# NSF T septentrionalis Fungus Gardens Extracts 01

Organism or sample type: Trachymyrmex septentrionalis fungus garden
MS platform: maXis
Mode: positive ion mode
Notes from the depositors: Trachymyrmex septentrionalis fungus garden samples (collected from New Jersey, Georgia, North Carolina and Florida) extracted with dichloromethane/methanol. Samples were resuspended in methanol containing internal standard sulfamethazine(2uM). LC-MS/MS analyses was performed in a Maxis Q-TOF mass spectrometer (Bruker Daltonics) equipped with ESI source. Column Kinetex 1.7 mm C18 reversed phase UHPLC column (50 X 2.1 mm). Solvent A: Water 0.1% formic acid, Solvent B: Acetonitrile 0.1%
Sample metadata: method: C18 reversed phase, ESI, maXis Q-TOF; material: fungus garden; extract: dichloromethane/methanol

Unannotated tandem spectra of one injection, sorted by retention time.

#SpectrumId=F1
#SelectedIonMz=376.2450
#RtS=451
| peak_mz | Abund |
| --- | --- |
| 183.0998 | 144 |
| 191.1045 | 172 |
| 204.1016 | 50 |
| 221.0067 | 110 |
| 247.0914 | 110 |
| 262.1113 | 196 |
| 264.1189 | 248 |
| 265.1267 | 112 |
| 307.2715 | 154 |
| 311.2899 | 194 |
| 316.2276 | 254 |
| 330.2599 | 160 |
| 342.1887 | 118 |
| 353.2067 | 55 |
| 368.3555 | 162 |
| 376.2501 | 1000 |
$$$$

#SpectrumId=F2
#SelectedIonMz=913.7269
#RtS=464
| peak_mz | Abund |
| --- | --- |
| 184.0718 | 307 |
| 191.1795 | 979 |
| 192.1817 | 239 |
| 203.1821 | 208 |
| 204.1841 | 517 |
| 249.1824 | 625 |
| 277.2153 | 266 |
| 393.3474 | 309 |
| 404.2153 | 210 |
| 411.3613 | 349 |
| 439.3615 | 1000 |
| 440.3597 | 322 |
| 456.3575 | 522 |
| 481.3934 | 202 |
| 519.3049 | 210 |
| 587.4786 | 234 |
| 911.5149 | 212 |
| 911.6156 | 214 |
$$$$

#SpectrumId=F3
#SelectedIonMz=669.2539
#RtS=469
| peak_mz | Abund |
| --- | --- |
| 331.2181 | 189 |
| 495.2078 | 260 |
| 510.2315 | 216 |
| 548.2294 | 273 |
| 565.2446 | 259 |
| 582.2425 | 1000 |
| 583.2314 | 194 |
| 591.2591 | 178 |
| 592.2627 | 210 |
| 601.2449 | 190 |
| 609.2289 | 233 |
| 609.2597 | 186 |
| 610.2346 | 177 |
| 625.2550 | 273 |
| 651.2802 | 452 |
| 666.4312 | 331 |
| 667.4428 | 669 |
| 669.2505 | 906 |
$$$$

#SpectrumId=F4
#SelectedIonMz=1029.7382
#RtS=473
| peak_mz | Abund |
| --- | --- |
| 189.1652 | 133 |
| 191.1801 | 310 |
| 201.1670 | 150 |
| 203.1776 | 354 |
| 247.1709 | 252 |
| 261.1842 | 304 |
| 391.3396 | 480 |
| 409.3453 | 1000 |
| 410.3481 | 551 |
| 411.3620 | 232 |
| 425.3367 | 298 |
| 427.3516 | 160 |
| 436.3243 | 154 |
| 437.3394 | 989 |
| 438.3399 | 534 |
| 453.3392 | 142 |
| 455.3564 | 540 |
| 456.3542 | 216 |
$$$$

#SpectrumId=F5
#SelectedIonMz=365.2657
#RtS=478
| peak_mz | Abund |
| --- | --- |
| 191.1481 | 43 |
| 203.1368 | 106 |
| 210.0788 | 87 |
| 263.0508 | 105 |
| 273.1859 | 35 |
| 280.0956 | 78 |
| 287.2755 | 58 |
| 322.3005 | 75 |
| 327.2865 | 71 |
| 363.3753 | 95 |
| 365.2627 | 1000 |
$$$$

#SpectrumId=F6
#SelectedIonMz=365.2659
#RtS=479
| peak_mz | Abund |
| --- | --- |
| 207.1382 | 148 |
| 242.2017 | 93 |
| 245.0640 | 78 |
| 265.2458 | 82 |
| 290.1881 | 62 |
| 301.0750 | 110 |
| 308.0943 | 100 |
| 321.1288 | 43 |
| 363.3765 | 45 |
| 365.2664 | 1000 |
$$$$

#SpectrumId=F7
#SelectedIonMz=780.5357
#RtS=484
| peak_mz | Abund |
| --- | --- |
| 207.1734 | 180 |
| 239.2343 | 281 |
| 313.2708 | 165 |
| 318.1457 | 151 |
| 320.2538 | 150 |
| 467.3746 | 1000 |
| 468.3752 | 394 |
| 508.4125 | 207 |
| 521.4191 | 207 |
| 522.4205 | 241 |
| 571.4686 | 217 |
| 572.4926 | 138 |
| 589.4928 | 325 |
| 590.4828 | 381 |
| 630.4077 | 425 |
| 631.4179 | 292 |
| 777.5359 | 152 |
| 778.2970 | 188 |
$$$$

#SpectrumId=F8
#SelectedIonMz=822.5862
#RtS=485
| peak_mz | Abund |
| --- | --- |
| 184.0748 | 1000 |
| 185.0771 | 103 |
| 217.1208 | 43 |
| 225.2348 | 43 |
| 294.1677 | 46 |
| 348.1177 | 42 |
| 424.3164 | 44 |
| 496.3329 | 63 |
| 519.4138 | 58 |
| 523.4750 | 96 |
| 525.4822 | 54 |
| 626.3801 | 43 |
| 650.4269 | 79 |
| 737.4882 | 45 |
| 772.5410 | 108 |
| 819.5785 | 47 |
| 820.4351 | 78 |
| 822.5772 | 142 |
$$$$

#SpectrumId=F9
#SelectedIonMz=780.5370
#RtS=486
| peak_mz | Abund |
| --- | --- |
| 184.0790 | 188 |
| 293.3000 | 173 |
| 313.2735 | 260 |
| 315.1279 | 156 |
| 318.1560 | 186 |
| 337.1733 | 169 |
| 374.1743 | 215 |
| 392.1786 | 445 |
| 467.3696 | 272 |
| 521.4158 | 734 |
| 522.4278 | 198 |
| 571.4785 | 170 |
| 589.4815 | 646 |
| 590.4792 | 425 |
| 630.4160 | 1000 |
| 631.4129 | 543 |
| 712.4954 | 197 |
| 778.5391 | 163 |
$$$$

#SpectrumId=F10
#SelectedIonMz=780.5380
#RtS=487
| peak_mz | Abund |
| --- | --- |
| 184.0759 | 248 |
| 220.1684 | 202 |
| 241.1449 | 156 |
| 318.1449 | 282 |
| 386.2650 | 151 |
| 392.1809 | 197 |
| 395.2776 | 147 |
| 467.3713 | 312 |
| 521.4201 | 271 |
| 571.4620 | 186 |
| 572.4860 | 146 |
| 589.4803 | 406 |
| 630.4105 | 1000 |
| 631.4117 | 260 |
| 712.4850 | 190 |
| 777.4084 | 147 |
| 777.5056 | 249 |
| 778.4934 | 163 |
$$$$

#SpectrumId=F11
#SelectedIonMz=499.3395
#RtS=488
| peak_mz | Abund |
| --- | --- |
| 175.1147 | 73 |
| 175.1469 | 79 |
| 203.1795 | 74 |
| 223.1479 | 93 |
| 229.1931 | 83 |
| 263.2014 | 113 |
| 272.1959 | 77 |
| 301.2045 | 124 |
| 305.2650 | 88 |
| 354.2665 | 89 |
| 375.3148 | 107 |
| 399.3282 | 105 |
| 417.3313 | 114 |
| 419.3360 | 87 |
| 479.3565 | 106 |
| 487.3499 | 78 |
| 497.3181 | 106 |
| 499.3374 | 1000 |
$$$$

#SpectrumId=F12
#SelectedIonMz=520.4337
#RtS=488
| peak_mz | Abund |
| --- | --- |
| 222.0780 | 93 |
| 228.1141 | 92 |
| 231.1407 | 160 |
| 318.2924 | 93 |
| 337.2486 | 107 |
| 354.2886 | 116 |
| 356.1581 | 104 |
| 412.3310 | 87 |
| 433.3858 | 90 |
| 437.2949 | 108 |
| 467.3885 | 195 |
| 468.3742 | 107 |
| 471.1602 | 92 |
| 485.3986 | 199 |
| 502.4132 | 94 |
| 517.3163 | 86 |
| 518.4250 | 86 |
| 520.4326 | 1000 |
$$$$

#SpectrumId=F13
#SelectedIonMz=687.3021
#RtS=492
| peak_mz | Abund |
| --- | --- |
| 556.3065 | 221 |
| 583.3005 | 235 |
| 584.3024 | 254 |
| 596.2650 | 383 |
| 597.2772 | 157 |
| 600.2865 | 779 |
| 601.3007 | 185 |
| 602.3040 | 172 |
| 611.2839 | 219 |
| 627.2745 | 348 |
| 628.2807 | 333 |
| 643.3185 | 234 |
| 649.4344 | 404 |
| 669.2889 | 234 |
| 670.2978 | 178 |
| 685.4206 | 250 |
| 685.4656 | 414 |
| 687.3057 | 1000 |
$$$$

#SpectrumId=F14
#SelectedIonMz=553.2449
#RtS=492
| peak_mz | Abund |
| --- | --- |
| 176.1178 | 34 |
| 179.1764 | 38 |
| 282.2692 | 26 |
| 306.1794 | 29 |
| 313.2672 | 25 |
| 314.2185 | 31 |
| 373.0914 | 26 |
| 388.2888 | 26 |
| 491.3557 | 29 |
| 494.2392 | 39 |
| 495.2498 | 28 |
| 496.2052 | 26 |
| 503.2066 | 28 |
| 505.2223 | 35 |
| 521.2314 | 54 |
| 525.2495 | 152 |
| 551.3879 | 30 |
| 553.2449 | 1000 |
$$$$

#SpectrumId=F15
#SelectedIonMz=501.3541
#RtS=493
| peak_mz | Abund |
| --- | --- |
| 184.1163 | 57 |
| 190.1275 | 68 |
| 201.1592 | 103 |
| 223.1498 | 70 |
| 242.2022 | 66 |
| 243.1923 | 61 |
| 245.1536 | 65 |
| 253.1762 | 92 |
| 257.1846 | 77 |
| 302.1134 | 59 |
| 306.3139 | 67 |
| 371.3242 | 114 |
| 417.3351 | 65 |
| 421.3398 | 65 |
| 458.3929 | 58 |
| 460.3864 | 85 |
| 471.1310 | 68 |
| 501.3590 | 1000 |
$$$$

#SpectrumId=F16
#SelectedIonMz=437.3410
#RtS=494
| peak_mz | Abund |
| --- | --- |
| 173.1300 | 205 |
| 175.1448 | 228 |
| 187.1460 | 341 |
| 189.1645 | 809 |
| 190.1698 | 339 |
| 201.1624 | 733 |
| 203.1803 | 1000 |
| 215.1803 | 511 |
| 217.1897 | 213 |
| 227.1828 | 198 |
| 229.1938 | 293 |
| 239.1790 | 455 |
| 241.2004 | 278 |
| 285.1825 | 476 |
| 295.2403 | 270 |
| 321.2575 | 327 |
| 324.1824 | 266 |
| 437.3371 | 914 |
$$$$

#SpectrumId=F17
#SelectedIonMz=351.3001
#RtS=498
| peak_mz | Abund |
| --- | --- |
| 192.9820 | 31 |
| 207.2044 | 40 |
| 211.1274 | 38 |
| 231.1461 | 44 |
| 235.0925 | 59 |
| 281.0727 | 49 |
| 309.3034 | 41 |
| 317.2265 | 41 |
| 349.2033 | 23 |
| 349.2737 | 44 |
| 351.2980 | 1000 |
$$$$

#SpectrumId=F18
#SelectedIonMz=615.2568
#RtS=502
| peak_mz | Abund |
| --- | --- |
| 201.1399 | 48 |
| 203.0500 | 94 |
| 236.1305 | 44 |
| 241.1150 | 42 |
| 300.1812 | 42 |
| 312.1797 | 45 |
| 377.3175 | 45 |
| 383.1354 | 45 |
| 475.2809 | 41 |
| 493.7321 | 43 |
| 539.2408 | 1000 |
| 540.2430 | 459 |
| 541.2515 | 117 |
| 566.4755 | 41 |
| 567.3192 | 41 |
| 612.4092 | 92 |
| 612.5618 | 43 |
| 613.4084 | 453 |
$$$$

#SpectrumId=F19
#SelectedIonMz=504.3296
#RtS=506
| peak_mz | Abund |
| --- | --- |
| 176.1482 | 127 |
| 204.0736 | 184 |
| 211.0796 | 137 |
| 211.1190 | 160 |
| 236.1263 | 181 |
| 239.1425 | 162 |
| 257.0886 | 124 |
| 305.1689 | 209 |
| 332.1931 | 326 |
| 393.2065 | 185 |
| 428.3852 | 194 |
| 444.3055 | 301 |
| 445.2997 | 261 |
| 456.3088 | 124 |
| 486.3359 | 155 |
| 487.3299 | 131 |
| 502.3199 | 124 |
| 504.3348 | 1000 |
$$$$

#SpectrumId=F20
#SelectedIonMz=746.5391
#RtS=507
| peak_mz | Abund |
| --- | --- |
| 195.0013 | 888 |
| 243.2075 | 745 |
| 260.2400 | 873 |
| 261.2213 | 782 |
| 272.2664 | 543 |
| 273.2647 | 676 |
| 276.2342 | 564 |
| 278.2441 | 651 |
| 279.2282 | 436 |
| 336.2926 | 552 |
| 369.3240 | 400 |
| 370.2466 | 454 |
| 490.2617 | 503 |
| 514.4631 | 906 |
| 551.4966 | 648 |
| 577.5331 | 570 |
| 744.4579 | 533 |
| 744.5747 | 1000 |
$$$$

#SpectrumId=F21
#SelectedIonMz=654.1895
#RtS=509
| peak_mz | Abund |
| --- | --- |
| 494.1553 | 72 |
| 495.1571 | 34 |
| 520.1282 | 57 |
| 521.1371 | 46 |
| 522.1323 | 34 |
| 539.2415 | 192 |
| 540.2447 | 83 |
| 575.2597 | 26 |
| 593.2774 | 29 |
| 594.1659 | 1000 |
| 595.1704 | 355 |
| 596.1683 | 435 |
| 597.1703 | 66 |
| 635.2843 | 30 |
| 636.2886 | 26 |
| 651.2862 | 40 |
| 652.2825 | 32 |
| 654.1831 | 35 |
$$$$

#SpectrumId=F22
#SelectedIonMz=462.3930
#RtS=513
| peak_mz | Abund |
| --- | --- |
| 183.1091 | 217 |
| 204.0965 | 171 |
| 205.1205 | 183 |
| 227.1760 | 183 |
| 234.1614 | 171 |
| 268.1752 | 187 |
| 315.3055 | 217 |
| 316.2729 | 250 |
| 332.2848 | 187 |
| 356.2318 | 189 |
| 381.3519 | 1000 |
| 382.3564 | 406 |
| 383.3477 | 190 |
| 399.3571 | 371 |
| 426.3693 | 833 |
| 427.3788 | 295 |
| 459.3295 | 271 |
| 460.3719 | 168 |
$$$$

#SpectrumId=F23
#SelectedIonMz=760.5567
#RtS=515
| peak_mz | Abund |
| --- | --- |
| 184.0716 | 586 |
| 272.2622 | 545 |
| 276.2331 | 915 |
| 277.2139 | 452 |
| 277.2434 | 344 |
| 294.2418 | 946 |
| 336.2895 | 688 |
| 348.2836 | 957 |
| 349.2902 | 304 |
| 394.3310 | 478 |
| 406.3281 | 846 |
| 424.3430 | 917 |
| 425.3350 | 315 |
| 491.4097 | 360 |
| 518.4482 | 426 |
| 530.4539 | 509 |
| 548.4683 | 1000 |
| 549.4741 | 524 |
$$$$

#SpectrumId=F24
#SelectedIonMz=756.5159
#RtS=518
| peak_mz | Abund |
| --- | --- |
| 184.0738 | 58 |
| 217.1282 | 54 |
| 233.1544 | 57 |
| 235.0933 | 50 |
| 261.2108 | 96 |
| 276.2343 | 53 |
| 289.0089 | 49 |
| 301.1068 | 53 |
| 306.2773 | 100 |
| 317.2481 | 77 |
| 466.2372 | 75 |
| 587.4712 | 64 |
| 597.4886 | 1000 |
| 598.4905 | 609 |
| 718.4914 | 67 |
| 753.4633 | 77 |
| 754.4911 | 65 |
| 754.5493 | 115 |
$$$$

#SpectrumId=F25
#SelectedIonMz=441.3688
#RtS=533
| peak_mz | Abund |
| --- | --- |
| 171.1140 | 56 |
| 177.1656 | 71 |
| 191.1830 | 93 |
| 192.1835 | 52 |
| 203.1764 | 75 |
| 205.1893 | 129 |
| 213.1626 | 51 |
| 217.1581 | 60 |
| 219.2123 | 57 |
| 229.1944 | 80 |
| 255.1537 | 61 |
| 284.2459 | 62 |
| 296.1764 | 51 |
| 328.1888 | 113 |
| 381.2781 | 96 |
| 423.3602 | 60 |
| 427.3729 | 71 |
| 441.3646 | 1000 |
$$$$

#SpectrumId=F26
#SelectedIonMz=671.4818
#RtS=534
| peak_mz | Abund |
| --- | --- |
| 184.0715 | 65 |
| 241.0936 | 44 |
| 248.1353 | 45 |
| 293.0898 | 55 |
| 312.1409 | 49 |
| 319.2237 | 58 |
| 350.0995 | 49 |
| 353.2383 | 47 |
| 375.2497 | 105 |
| 505.3300 | 95 |
| 533.2501 | 61 |
| 561.3702 | 50 |
| 574.4612 | 56 |
| 609.2674 | 48 |
| 668.4781 | 61 |
| 669.2993 | 46 |
| 669.4528 | 88 |
| 671.4831 | 1000 |
$$$$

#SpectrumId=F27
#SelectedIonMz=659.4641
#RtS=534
| peak_mz | Abund |
| --- | --- |
| 205.1201 | 426 |
| 209.1604 | 437 |
| 215.1029 | 415 |
| 247.1061 | 560 |
| 275.1060 | 412 |
| 277.2237 | 397 |
| 291.2355 | 394 |
| 447.2901 | 899 |
| 450.2100 | 404 |
| 487.3291 | 505 |
| 571.3945 | 505 |
| 575.2538 | 491 |
| 576.2737 | 736 |
| 601.2709 | 394 |
| 656.4495 | 412 |
| 657.4286 | 982 |
| 657.4763 | 1000 |
| 659.4623 | 661 |
$$$$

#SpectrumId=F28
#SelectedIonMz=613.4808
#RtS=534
| peak_mz | Abund |
| --- | --- |
| 187.1492 | 216 |
| 209.0792 | 216 |
| 209.1309 | 301 |
| 214.1198 | 212 |
| 245.2272 | 492 |
| 263.2375 | 384 |
| 313.2578 | 222 |
| 315.1940 | 230 |
| 316.1925 | 309 |
| 335.1175 | 203 |
| 362.3171 | 214 |
| 435.3675 | 216 |
| 515.3853 | 241 |
| 596.4742 | 259 |
| 597.5038 | 234 |
| 611.3054 | 270 |
| 611.4551 | 436 |
| 613.4720 | 1000 |
$$$$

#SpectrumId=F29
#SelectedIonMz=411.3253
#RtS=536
| peak_mz | Abund |
| --- | --- |
| 183.1168 | 349 |
| 209.1380 | 531 |
| 211.1502 | 508 |
| 213.1643 | 349 |
| 227.1815 | 379 |
| 237.1645 | 550 |
| 250.1711 | 424 |
| 251.1806 | 336 |
| 254.1613 | 420 |
| 255.1695 | 364 |
| 267.2133 | 379 |
| 269.1916 | 330 |
| 291.2105 | 366 |
| 295.2416 | 300 |
| 297.1694 | 375 |
| 335.2703 | 326 |
| 393.3153 | 512 |
| 411.3224 | 1000 |
$$$$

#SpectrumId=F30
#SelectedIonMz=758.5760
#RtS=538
| peak_mz | Abund |
| --- | --- |
| 184.0741 | 376 |
| 245.2297 | 239 |
| 257.2356 | 193 |
| 275.2380 | 788 |
| 276.2410 | 403 |
| 280.2618 | 446 |
| 286.2697 | 988 |
| 287.2803 | 211 |
| 292.2654 | 1000 |
| 293.2683 | 257 |
| 300.2925 | 424 |
| 310.2875 | 198 |
| 378.3302 | 254 |
| 542.4911 | 379 |
| 560.5079 | 511 |
| 561.5010 | 224 |
| 661.4987 | 252 |
| 755.5054 | 294 |
$$$$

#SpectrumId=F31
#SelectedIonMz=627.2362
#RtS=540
| peak_mz | Abund |
| --- | --- |
| 266.1373 | 70 |
| 290.1434 | 34 |
| 308.1468 | 67 |
| 368.2738 | 38 |
| 410.2654 | 35 |
| 479.1707 | 66 |
| 505.2249 | 34 |
| 564.2744 | 41 |
| 567.2151 | 321 |
| 568.2188 | 67 |
| 569.2150 | 60 |
| 569.3477 | 40 |
| 591.2534 | 44 |
| 592.2517 | 48 |
| 624.2960 | 39 |
| 625.4352 | 57 |
| 625.5235 | 43 |
| 627.2372 | 1000 |
$$$$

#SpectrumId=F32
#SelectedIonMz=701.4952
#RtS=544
| peak_mz | Abund |
| --- | --- |
| 218.1074 | 38 |
| 223.0672 | 40 |
| 349.2334 | 105 |
| 350.2311 | 45 |
| 355.2921 | 45 |
| 365.2396 | 34 |
| 375.1117 | 31 |
| 405.2649 | 80 |
| 425.1688 | 31 |
| 547.3616 | 42 |
| 548.3597 | 34 |
| 643.4326 | 36 |
| 672.5043 | 31 |
| 698.4499 | 42 |
| 699.4091 | 58 |
| 699.4725 | 260 |
| 699.9742 | 96 |
| 701.4961 | 1000 |
$$$$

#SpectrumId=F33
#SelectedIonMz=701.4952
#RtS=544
| peak_mz | Abund |
| --- | --- |
| 171.0025 | 24 |
| 245.2315 | 22 |
| 319.2248 | 24 |
| 349.2360 | 48 |
| 350.2550 | 37 |
| 355.0724 | 65 |
| 355.2816 | 92 |
| 359.0852 | 33 |
| 393.3497 | 26 |
| 405.2674 | 33 |
| 407.1414 | 51 |
| 475.2712 | 24 |
| 551.5103 | 29 |
| 636.5190 | 25 |
| 638.3950 | 24 |
| 699.4758 | 228 |
| 699.9838 | 85 |
| 701.4944 | 1000 |
$$$$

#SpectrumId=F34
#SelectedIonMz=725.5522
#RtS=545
| peak_mz | Abund |
| --- | --- |
| 277.1446 | 50 |
| 353.2597 | 62 |
| 391.2195 | 39 |
| 421.2333 | 47 |
| 477.3869 | 39 |
| 537.4839 | 134 |
| 538.4847 | 132 |
| 551.5042 | 192 |
| 552.5131 | 126 |
| 553.5142 | 59 |
| 589.4854 | 57 |
| 639.2911 | 67 |
| 640.2842 | 78 |
| 722.4750 | 46 |
| 723.4439 | 93 |
| 723.4968 | 144 |
| 723.6471 | 53 |
| 725.5530 | 1000 |
$$$$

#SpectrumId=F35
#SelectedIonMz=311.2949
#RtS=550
| peak_mz | Abund |
| --- | --- |
| 186.1867 | 1000 |
| 203.1057 | 571 |
| 203.1846 | 676 |
| 227.1375 | 657 |
| 234.0515 | 495 |
| 243.1010 | 838 |
| 249.2278 | 657 |
| 268.3036 | 838 |
| 269.3032 | 819 |
| 297.1289 | 857 |
| 309.2148 | 619 |
$$$$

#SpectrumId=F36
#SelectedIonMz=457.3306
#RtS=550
| peak_mz | Abund |
| --- | --- |
| 173.1346 | 62 |
| 185.0915 | 68 |
| 192.1080 | 60 |
| 206.1970 | 52 |
| 216.1497 | 62 |
| 217.1582 | 67 |
| 222.1169 | 62 |
| 229.1967 | 111 |
| 235.1462 | 60 |
| 237.0725 | 66 |
| 275.1845 | 65 |
| 322.1156 | 65 |
| 394.0523 | 64 |
| 426.3189 | 61 |
| 436.3919 | 60 |
| 455.2305 | 57 |
| 455.3476 | 489 |
| 457.3278 | 1000 |
$$$$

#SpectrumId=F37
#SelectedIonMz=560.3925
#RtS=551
| peak_mz | Abund |
| --- | --- |
| 197.0986 | 103 |
| 199.0997 | 109 |
| 210.0812 | 73 |
| 215.0927 | 72 |
| 217.1962 | 89 |
| 236.1304 | 71 |
| 237.1268 | 166 |
| 263.1405 | 73 |
| 301.1524 | 80 |
| 418.2553 | 74 |
| 446.2492 | 177 |
| 448.2641 | 346 |
| 449.2679 | 93 |
| 500.3766 | 118 |
| 526.5852 | 72 |
| 558.3990 | 95 |
| 558.5094 | 98 |
| 560.3872 | 1000 |
$$$$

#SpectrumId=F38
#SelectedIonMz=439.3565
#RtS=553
| peak_mz | Abund |
| --- | --- |
| 195.1755 | 46 |
| 203.1068 | 41 |
| 205.1963 | 48 |
| 206.1995 | 61 |
| 213.1602 | 70 |
| 215.1759 | 46 |
| 217.1568 | 53 |
| 219.2098 | 58 |
| 257.1871 | 42 |
| 259.1696 | 58 |
| 259.2036 | 42 |
| 287.2347 | 72 |
| 293.2831 | 59 |
| 325.2442 | 60 |
| 338.2994 | 43 |
| 423.3647 | 73 |
| 436.3676 | 45 |
| 439.3535 | 1000 |
$$$$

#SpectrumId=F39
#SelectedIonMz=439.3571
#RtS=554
| peak_mz | Abund |
| --- | --- |
| 173.0970 | 68 |
| 190.1680 | 83 |
| 199.1522 | 69 |
| 205.1851 | 86 |
| 213.1655 | 67 |
| 217.1930 | 121 |
| 219.1322 | 68 |
| 225.1237 | 76 |
| 233.1541 | 129 |
| 233.1848 | 100 |
| 236.2188 | 62 |
| 259.2560 | 66 |
| 285.2621 | 67 |
| 307.1381 | 70 |
| 321.2376 | 63 |
| 437.3186 | 111 |
| 437.3596 | 99 |
| 439.3594 | 1000 |
$$$$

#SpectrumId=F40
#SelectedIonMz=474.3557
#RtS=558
| peak_mz | Abund |
| --- | --- |
| 175.1109 | 65 |
| 235.1360 | 52 |
| 239.1456 | 52 |
| 250.1051 | 74 |
| 268.0039 | 52 |
| 275.1747 | 78 |
| 303.0912 | 56 |
| 360.2074 | 59 |
| 360.3215 | 68 |
| 362.2301 | 611 |
| 363.2336 | 69 |
| 391.3061 | 52 |
| 411.3573 | 70 |
| 464.2344 | 61 |
| 471.3398 | 143 |
| 472.3418 | 52 |
| 472.4734 | 83 |
| 474.3528 | 1000 |
$$$$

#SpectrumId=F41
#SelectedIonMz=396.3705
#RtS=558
| peak_mz | Abund |
| --- | --- |
| 173.1348 | 427 |
| 177.1709 | 213 |
| 185.1302 | 329 |
| 186.1397 | 475 |
| 189.1625 | 485 |
| 199.1482 | 1000 |
| 200.1502 | 266 |
| 201.1644 | 325 |
| 213.1625 | 736 |
| 214.1631 | 281 |
| 215.1833 | 212 |
| 219.2130 | 341 |
| 227.1815 | 712 |
| 241.1950 | 289 |
| 255.2087 | 506 |
| 275.2718 | 271 |
| 394.3045 | 210 |
| 396.3717 | 828 |
$$$$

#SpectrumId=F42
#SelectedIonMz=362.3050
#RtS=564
| peak_mz | Abund |
| --- | --- |
| 176.1504 | 50 |
| 191.1845 | 54 |
| 218.1950 | 102 |
| 232.1740 | 60 |
| 246.1841 | 66 |
| 246.2240 | 51 |
| 262.2514 | 51 |
| 274.2200 | 71 |
| 302.2861 | 1000 |
| 303.2870 | 199 |
| 312.2649 | 105 |
| 313.2718 | 48 |
| 320.3157 | 58 |
| 330.2795 | 850 |
| 331.2795 | 90 |
| 344.2982 | 71 |
| 360.2168 | 51 |
| 362.3043 | 139 |
$$$$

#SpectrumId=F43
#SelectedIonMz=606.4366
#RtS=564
| peak_mz | Abund |
| --- | --- |
| 184.0742 | 243 |
| 207.0991 | 310 |
| 217.1226 | 781 |
| 235.1392 | 276 |
| 258.1460 | 535 |
| 276.1623 | 772 |
| 277.1616 | 513 |
| 278.1628 | 288 |
| 304.1550 | 246 |
| 322.1671 | 508 |
| 336.1772 | 1000 |
| 337.1895 | 250 |
| 434.2945 | 299 |
| 507.4052 | 364 |
| 547.2696 | 741 |
| 548.2746 | 251 |
| 603.4452 | 240 |
| 606.4355 | 989 |
$$$$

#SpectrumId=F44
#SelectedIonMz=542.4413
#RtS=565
| peak_mz | Abund |
| --- | --- |
| 176.0890 | 437 |
| 194.0529 | 158 |
| 219.1451 | 155 |
| 249.1152 | 166 |
| 280.2076 | 154 |
| 290.1764 | 171 |
| 315.2027 | 240 |
| 339.2889 | 155 |
| 411.3618 | 205 |
| 417.4005 | 210 |
| 458.4153 | 168 |
| 483.3530 | 213 |
| 509.3743 | 246 |
| 524.4304 | 599 |
| 525.4374 | 158 |
| 539.0466 | 194 |
| 540.5697 | 160 |
| 542.4451 | 1000 |
$$$$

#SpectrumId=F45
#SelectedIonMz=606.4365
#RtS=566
| peak_mz | Abund |
| --- | --- |
| 216.1367 | 139 |
| 217.1242 | 418 |
| 235.1382 | 260 |
| 258.1492 | 476 |
| 259.1501 | 299 |
| 276.1587 | 1000 |
| 277.1675 | 355 |
| 322.1632 | 556 |
| 323.1646 | 138 |
| 336.1822 | 678 |
| 337.1821 | 254 |
| 364.1781 | 248 |
| 382.1841 | 184 |
| 434.2875 | 403 |
| 448.3046 | 139 |
| 494.3037 | 361 |
| 547.2660 | 366 |
| 606.4348 | 300 |
$$$$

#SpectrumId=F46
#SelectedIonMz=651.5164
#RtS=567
| peak_mz | Abund |
| --- | --- |
| 274.1397 | 6 |
| 278.2482 | 6 |
| 299.2573 | 8 |
| 306.1329 | 14 |
| 312.2343 | 6 |
| 335.2544 | 67 |
| 336.2617 | 8 |
| 339.2508 | 132 |
| 340.2555 | 20 |
| 364.1578 | 7 |
| 494.3489 | 6 |
| 619.5260 | 7 |
| 648.3259 | 8 |
| 648.4119 | 15 |
| 649.4529 | 16 |
| 649.4917 | 17 |
| 649.5431 | 6 |
| 651.5170 | 1000 |
$$$$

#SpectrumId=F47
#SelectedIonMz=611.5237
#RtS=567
| peak_mz | Abund |
| --- | --- |
| 175.1555 | 134 |
| 179.1390 | 262 |
| 203.1851 | 216 |
| 219.2091 | 141 |
| 245.2273 | 1000 |
| 253.2484 | 198 |
| 254.2502 | 157 |
| 263.2347 | 703 |
| 269.0736 | 140 |
| 299.2644 | 181 |
| 333.1993 | 162 |
| 353.1683 | 197 |
| 425.3479 | 140 |
| 540.2864 | 159 |
| 562.4501 | 142 |
| 608.4445 | 154 |
| 609.3394 | 160 |
| 609.4267 | 248 |
$$$$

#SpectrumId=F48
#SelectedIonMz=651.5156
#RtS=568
| peak_mz | Abund |
| --- | --- |
| 223.0987 | 5 |
| 317.2051 | 5 |
| 335.2551 | 77 |
| 336.2591 | 12 |
| 339.2494 | 125 |
| 340.2520 | 24 |
| 341.2641 | 6 |
| 538.3369 | 19 |
| 648.4119 | 6 |
| 649.4200 | 18 |
| 649.4938 | 8 |
| 651.5167 | 1000 |
$$$$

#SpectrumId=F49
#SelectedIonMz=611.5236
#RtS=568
| peak_mz | Abund |
| --- | --- |
| 175.1484 | 312 |
| 181.1629 | 268 |
| 189.1648 | 320 |
| 221.2233 | 198 |
| 238.1052 | 177 |
| 245.2306 | 756 |
| 246.2268 | 319 |
| 253.2555 | 306 |
| 263.2377 | 1000 |
| 299.2560 | 171 |
| 586.7933 | 197 |
| 591.2632 | 198 |
| 608.2897 | 288 |
| 608.3314 | 277 |
| 608.4926 | 212 |
| 609.3023 | 319 |
| 609.4391 | 413 |
| 611.5223 | 270 |
$$$$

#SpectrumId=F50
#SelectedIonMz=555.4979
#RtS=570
| peak_mz | Abund |
| --- | --- |
| 174.1370 | 362 |
| 223.0637 | 221 |
| 234.1074 | 219 |
| 237.1092 | 492 |
| 262.2533 | 351 |
| 264.1440 | 273 |
| 275.0967 | 367 |
| 297.1648 | 219 |
| 316.1771 | 264 |
| 399.3978 | 223 |
| 484.3815 | 212 |
| 493.3057 | 378 |
| 494.3142 | 244 |
| 511.3211 | 1000 |
| 512.3127 | 305 |
| 522.4157 | 241 |
| 523.3931 | 356 |
| 543.3500 | 260 |
$$$$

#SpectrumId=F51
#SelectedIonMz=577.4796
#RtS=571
| peak_mz | Abund |
| --- | --- |
| 179.1056 | 16 |
| 191.1041 | 16 |
| 202.1297 | 17 |
| 209.1105 | 19 |
| 262.2486 | 19 |
| 265.0789 | 20 |
| 287.2051 | 17 |
| 369.3991 | 15 |
| 420.3013 | 17 |
| 465.2400 | 22 |
| 493.4236 | 103 |
| 494.4235 | 31 |
| 543.4557 | 25 |
| 547.2689 | 20 |
| 574.4111 | 17 |
| 575.3747 | 18 |
| 575.4501 | 21 |
| 577.4785 | 1000 |
$$$$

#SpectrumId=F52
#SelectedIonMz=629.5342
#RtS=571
| peak_mz | Abund |
| --- | --- |
| 179.1385 | 108 |
| 189.1591 | 221 |
| 203.1765 | 138 |
| 245.2292 | 792 |
| 245.2709 | 138 |
| 246.2286 | 149 |
| 253.2552 | 137 |
| 263.2368 | 1000 |
| 266.1001 | 190 |
| 281.2461 | 264 |
| 299.2585 | 333 |
| 300.2563 | 178 |
| 351.2679 | 146 |
| 399.2581 | 116 |
| 520.2909 | 130 |
| 611.5245 | 260 |
| 612.5478 | 198 |
| 627.4407 | 146 |
$$$$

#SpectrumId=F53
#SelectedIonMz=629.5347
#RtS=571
| peak_mz | Abund |
| --- | --- |
| 185.0849 | 173 |
| 189.1630 | 277 |
| 192.0910 | 165 |
| 194.1620 | 167 |
| 220.1033 | 171 |
| 221.2312 | 176 |
| 238.1046 | 183 |
| 241.1915 | 165 |
| 245.2268 | 1000 |
| 246.2288 | 290 |
| 263.2360 | 685 |
| 281.2474 | 253 |
| 283.1340 | 168 |
| 299.2543 | 271 |
| 399.2512 | 221 |
| 626.4721 | 171 |
| 627.4517 | 521 |
| 627.5041 | 294 |
$$$$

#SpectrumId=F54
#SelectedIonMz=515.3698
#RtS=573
| peak_mz | Abund |
| --- | --- |
| 167.9935 | 89 |
| 213.1445 | 101 |
| 225.1292 | 70 |
| 233.1628 | 87 |
| 236.0829 | 82 |
| 238.0782 | 85 |
| 247.1077 | 83 |
| 262.2029 | 80 |
| 282.2480 | 68 |
| 287.1627 | 152 |
| 347.2670 | 79 |
| 417.3606 | 75 |
| 455.3449 | 1000 |
| 456.3570 | 261 |
| 480.3430 | 93 |
| 506.4550 | 82 |
| 513.4128 | 367 |
| 515.3665 | 511 |
$$$$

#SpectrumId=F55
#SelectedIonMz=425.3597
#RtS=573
| peak_mz | Abund |
| --- | --- |
| 187.1100 | 44 |
| 196.1044 | 58 |
| 201.0635 | 46 |
| 215.1837 | 59 |
| 247.2441 | 48 |
| 253.1981 | 69 |
| 255.2068 | 46 |
| 259.1455 | 46 |
| 310.2261 | 56 |
| 329.3379 | 44 |
| 366.3326 | 43 |
| 367.3023 | 57 |
| 375.2477 | 50 |
| 376.1848 | 52 |
| 393.3456 | 43 |
| 404.3503 | 44 |
| 411.3550 | 46 |
| 425.3593 | 1000 |
$$$$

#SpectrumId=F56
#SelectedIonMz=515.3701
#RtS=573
| peak_mz | Abund |
| --- | --- |
| 167.9962 | 132 |
| 171.0581 | 151 |
| 218.1244 | 140 |
| 231.1361 | 141 |
| 244.1629 | 131 |
| 287.1635 | 213 |
| 290.2058 | 134 |
| 309.2833 | 184 |
| 424.3521 | 128 |
| 425.3463 | 144 |
| 447.3409 | 149 |
| 455.3499 | 818 |
| 456.3543 | 155 |
| 457.3536 | 251 |
| 464.3416 | 144 |
| 512.4064 | 170 |
| 513.4113 | 383 |
| 515.3746 | 1000 |
$$$$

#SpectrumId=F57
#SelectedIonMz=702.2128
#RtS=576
| peak_mz | Abund |
| --- | --- |
| 223.0627 | 312 |
| 225.0451 | 157 |
| 266.9988 | 93 |
| 281.0515 | 122 |
| 285.0079 | 224 |
| 286.0103 | 88 |
| 299.0630 | 324 |
| 300.0609 | 109 |
| 341.0194 | 155 |
| 355.0695 | 1000 |
| 356.0710 | 351 |
| 357.0673 | 242 |
| 359.0288 | 455 |
| 360.0290 | 157 |
| 361.0291 | 105 |
| 371.1025 | 88 |
| 373.0789 | 133 |
| 429.0890 | 210 |
$$$$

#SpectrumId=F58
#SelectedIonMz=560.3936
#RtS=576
| peak_mz | Abund |
| --- | --- |
| 189.0874 | 119 |
| 209.1311 | 126 |
| 232.0588 | 127 |
| 238.1186 | 119 |
| 250.0693 | 951 |
| 251.0719 | 205 |
| 257.0973 | 155 |
| 280.0798 | 1000 |
| 282.0914 | 886 |
| 305.1685 | 204 |
| 315.1076 | 122 |
| 342.2410 | 167 |
| 383.0489 | 158 |
| 390.2186 | 158 |
| 398.2405 | 119 |
| 400.3703 | 119 |
| 446.2828 | 127 |
| 511.3850 | 131 |
$$$$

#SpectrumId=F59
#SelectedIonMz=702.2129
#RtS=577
| peak_mz | Abund |
| --- | --- |
| 223.0639 | 241 |
| 224.0609 | 128 |
| 225.0427 | 310 |
| 266.9999 | 100 |
| 281.0518 | 145 |
| 285.0101 | 316 |
| 299.0625 | 441 |
| 303.0200 | 125 |
| 341.0174 | 224 |
| 355.0714 | 1000 |
| 356.0669 | 458 |
| 357.0685 | 286 |
| 359.0280 | 550 |
| 360.0283 | 123 |
| 361.0266 | 94 |
| 371.1026 | 96 |
| 373.0796 | 149 |
| 429.0852 | 147 |
$$$$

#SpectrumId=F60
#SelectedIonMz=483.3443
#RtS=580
| peak_mz | Abund |
| --- | --- |
| 177.0879 | 123 |
| 191.0769 | 126 |
| 206.0815 | 135 |
| 214.0617 | 139 |
| 222.1530 | 107 |
| 251.0761 | 105 |
| 251.2367 | 140 |
| 294.1266 | 109 |
| 366.3777 | 263 |
| 367.3777 | 161 |
| 437.3414 | 103 |
| 449.3403 | 107 |
| 452.3271 | 156 |
| 455.3370 | 132 |
| 468.3186 | 365 |
| 481.2677 | 149 |
| 481.4303 | 117 |
| 483.3416 | 1000 |
$$$$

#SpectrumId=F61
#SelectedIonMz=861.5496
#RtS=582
| peak_mz | Abund |
| --- | --- |
| 267.1205 | 45 |
| 415.1741 | 1000 |
| 416.1794 | 250 |
| 471.2373 | 802 |
| 472.2391 | 140 |
| 527.2985 | 840 |
| 528.3015 | 244 |
| 563.2278 | 245 |
| 564.2233 | 56 |
| 581.2366 | 106 |
| 583.3635 | 107 |
| 619.2884 | 156 |
| 620.2925 | 66 |
| 675.3564 | 155 |
| 676.3552 | 57 |
| 731.4153 | 156 |
| 732.4208 | 55 |
| 861.5540 | 147 |
$$$$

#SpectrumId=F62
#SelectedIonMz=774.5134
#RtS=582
| peak_mz | Abund |
| --- | --- |
| 184.0748 | 136 |
| 288.1663 | 30 |
| 334.1626 | 62 |
| 335.1688 | 22 |
| 352.1775 | 36 |
| 369.2468 | 21 |
| 390.2261 | 18 |
| 602.3682 | 24 |
| 662.3825 | 44 |
| 675.5150 | 26 |
| 696.5176 | 19 |
| 712.4769 | 28 |
| 714.4943 | 117 |
| 715.4867 | 51 |
| 716.5176 | 20 |
| 719.5145 | 20 |
| 772.4941 | 80 |
| 774.5121 | 1000 |
$$$$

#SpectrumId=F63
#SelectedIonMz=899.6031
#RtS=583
| peak_mz | Abund |
| --- | --- |
| 211.0775 | 27 |
| 219.1742 | 336 |
| 220.1797 | 38 |
| 228.0947 | 39 |
| 239.2359 | 39 |
| 259.1784 | 30 |
| 389.1780 | 29 |
| 406.1923 | 35 |
| 487.3684 | 30 |
| 554.5228 | 29 |
| 599.5037 | 80 |
| 709.5406 | 31 |
| 780.5309 | 30 |
| 895.6202 | 28 |
| 896.6144 | 43 |
| 897.5955 | 80 |
| 897.6661 | 35 |
| 899.6045 | 1000 |
$$$$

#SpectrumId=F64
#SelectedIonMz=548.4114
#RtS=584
| peak_mz | Abund |
| --- | --- |
| 180.1018 | 36 |
| 209.0470 | 33 |
| 223.0608 | 30 |
| 227.0992 | 29 |
| 271.0731 | 29 |
| 279.2382 | 26 |
| 282.2926 | 27 |
| 283.1572 | 31 |
| 287.0666 | 28 |
| 309.1856 | 31 |
| 419.1459 | 28 |
| 489.2779 | 25 |
| 489.3685 | 26 |
| 517.3464 | 32 |
| 531.3633 | 26 |
| 532.3991 | 41 |
| 546.3964 | 33 |
| 548.4099 | 1000 |
$$$$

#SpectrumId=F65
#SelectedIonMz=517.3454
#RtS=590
| peak_mz | Abund |
| --- | --- |
| 190.1249 | 42 |
| 207.1121 | 42 |
| 213.0070 | 41 |
| 217.1029 | 43 |
| 251.0482 | 412 |
| 262.2714 | 49 |
| 281.0443 | 42 |
| 307.1108 | 468 |
| 308.1160 | 56 |
| 313.2091 | 46 |
| 363.1698 | 1000 |
| 364.1740 | 113 |
| 486.3546 | 43 |
| 487.3703 | 50 |
| 500.4086 | 49 |
| 514.4141 | 40 |
| 515.3759 | 219 |
| 515.5291 | 59 |
$$$$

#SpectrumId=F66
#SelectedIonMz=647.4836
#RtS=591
| peak_mz | Abund |
| --- | --- |
| 173.0760 | 49 |
| 231.0641 | 49 |
| 236.1035 | 42 |
| 245.2320 | 43 |
| 275.2049 | 46 |
| 335.2230 | 126 |
| 336.2275 | 52 |
| 364.3619 | 51 |
| 389.2339 | 68 |
| 391.2525 | 68 |
| 420.3698 | 42 |
| 427.3615 | 46 |
| 534.3930 | 60 |
| 592.4987 | 57 |
| 615.4923 | 58 |
| 645.4219 | 51 |
| 645.4758 | 67 |
| 647.4869 | 1000 |
$$$$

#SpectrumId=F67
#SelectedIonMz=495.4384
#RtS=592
| peak_mz | Abund |
| --- | --- |
| 181.0479 | 124 |
| 183.0802 | 89 |
| 185.1313 | 61 |
| 196.1312 | 82 |
| 198.0935 | 55 |
| 212.1291 | 87 |
| 213.0706 | 54 |
| 251.1772 | 54 |
| 253.0476 | 126 |
| 287.1029 | 53 |
| 309.1104 | 98 |
| 353.3345 | 56 |
| 390.3532 | 60 |
| 403.3905 | 55 |
| 477.3603 | 61 |
| 480.3780 | 59 |
| 492.4522 | 84 |
| 495.4371 | 1000 |
$$$$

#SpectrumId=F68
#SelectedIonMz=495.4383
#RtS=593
| peak_mz | Abund |
| --- | --- |
| 171.0635 | 78 |
| 177.1910 | 88 |
| 187.1176 | 80 |
| 194.1400 | 91 |
| 213.0757 | 86 |
| 232.0657 | 88 |
| 296.2456 | 82 |
| 302.1915 | 88 |
| 309.0995 | 272 |
| 314.1960 | 90 |
| 324.3353 | 94 |
| 353.3293 | 82 |
| 365.1670 | 109 |
| 413.3367 | 80 |
| 432.3609 | 112 |
| 463.4091 | 114 |
| 477.3510 | 79 |
| 495.4371 | 1000 |
$$$$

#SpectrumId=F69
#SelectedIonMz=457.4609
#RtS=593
| peak_mz | Abund |
| --- | --- |
| 169.0044 | 124 |
| 175.1111 | 140 |
| 188.0822 | 156 |
| 189.0915 | 344 |
| 189.1665 | 263 |
| 191.1767 | 123 |
| 203.1063 | 1000 |
| 213.1283 | 126 |
| 228.0488 | 172 |
| 231.1386 | 313 |
| 236.1327 | 151 |
| 248.1705 | 128 |
| 347.3592 | 126 |
| 403.4333 | 436 |
| 404.4323 | 272 |
| 424.3549 | 245 |
| 427.3470 | 243 |
| 455.3531 | 262 |
$$$$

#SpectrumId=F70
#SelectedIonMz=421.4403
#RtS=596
| peak_mz | Abund |
| --- | --- |
| 173.1321 | 383 |
| 182.0911 | 265 |
| 184.1313 | 171 |
| 189.1841 | 313 |
| 200.0392 | 261 |
| 217.1603 | 171 |
| 219.1341 | 258 |
| 225.1553 | 240 |
| 243.0581 | 167 |
| 275.1589 | 181 |
| 284.2680 | 226 |
| 353.2037 | 181 |
| 358.2867 | 216 |
| 359.3466 | 192 |
| 389.2066 | 181 |
| 390.3429 | 1000 |
| 393.8949 | 171 |
| 419.3766 | 279 |
$$$$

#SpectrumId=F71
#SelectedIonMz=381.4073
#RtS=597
| peak_mz | Abund |
| --- | --- |
| 199.9662 | 67 |
| 214.2109 | 40 |
| 225.1645 | 33 |
| 241.1976 | 34 |
| 298.3098 | 1000 |
| 299.3121 | 140 |
| 300.1129 | 13 |
| 300.3142 | 49 |
| 301.3260 | 18 |
| 318.3212 | 39 |
| 352.3689 | 32 |
| 363.3291 | 54 |
| 379.2022 | 27 |
| 379.3307 | 22 |
$$$$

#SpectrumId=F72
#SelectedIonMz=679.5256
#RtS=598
| peak_mz | Abund |
| --- | --- |
| 233.1254 | 170 |
| 279.1346 | 321 |
| 280.1378 | 93 |
| 327.0784 | 101 |
| 346.1811 | 89 |
| 391.2602 | 1000 |
| 392.2644 | 241 |
| 393.2628 | 93 |
| 409.2682 | 167 |
| 465.3349 | 187 |
| 483.3344 | 134 |
| 521.3968 | 154 |
| 522.3939 | 97 |
| 551.3333 | 116 |
| 565.3389 | 164 |
| 567.3958 | 106 |
| 595.4719 | 128 |
| 677.4707 | 318 |
$$$$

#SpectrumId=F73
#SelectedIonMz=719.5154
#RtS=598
| peak_mz | Abund |
| --- | --- |
| 195.0058 | 154 |
| 213.1685 | 139 |
| 299.2551 | 182 |
| 327.0810 | 317 |
| 409.1198 | 284 |
| 453.2196 | 406 |
| 454.2350 | 129 |
| 467.2290 | 153 |
| 579.3658 | 502 |
| 593.3755 | 633 |
| 594.3737 | 291 |
| 601.4683 | 140 |
| 607.3280 | 126 |
| 657.4947 | 131 |
| 716.5586 | 159 |
| 716.6465 | 135 |
| 717.5160 | 228 |
| 719.5126 | 1000 |
$$$$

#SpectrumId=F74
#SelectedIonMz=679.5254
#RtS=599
| peak_mz | Abund |
| --- | --- |
| 312.3245 | 92 |
| 335.1994 | 91 |
| 345.1758 | 88 |
| 391.2584 | 1000 |
| 392.2636 | 208 |
| 409.2755 | 177 |
| 437.3421 | 81 |
| 439.2090 | 88 |
| 453.2187 | 162 |
| 465.3315 | 178 |
| 483.3347 | 133 |
| 521.3979 | 130 |
| 551.3339 | 286 |
| 567.3962 | 125 |
| 595.4592 | 222 |
| 677.3643 | 90 |
| 677.4693 | 164 |
| 679.5176 | 191 |
$$$$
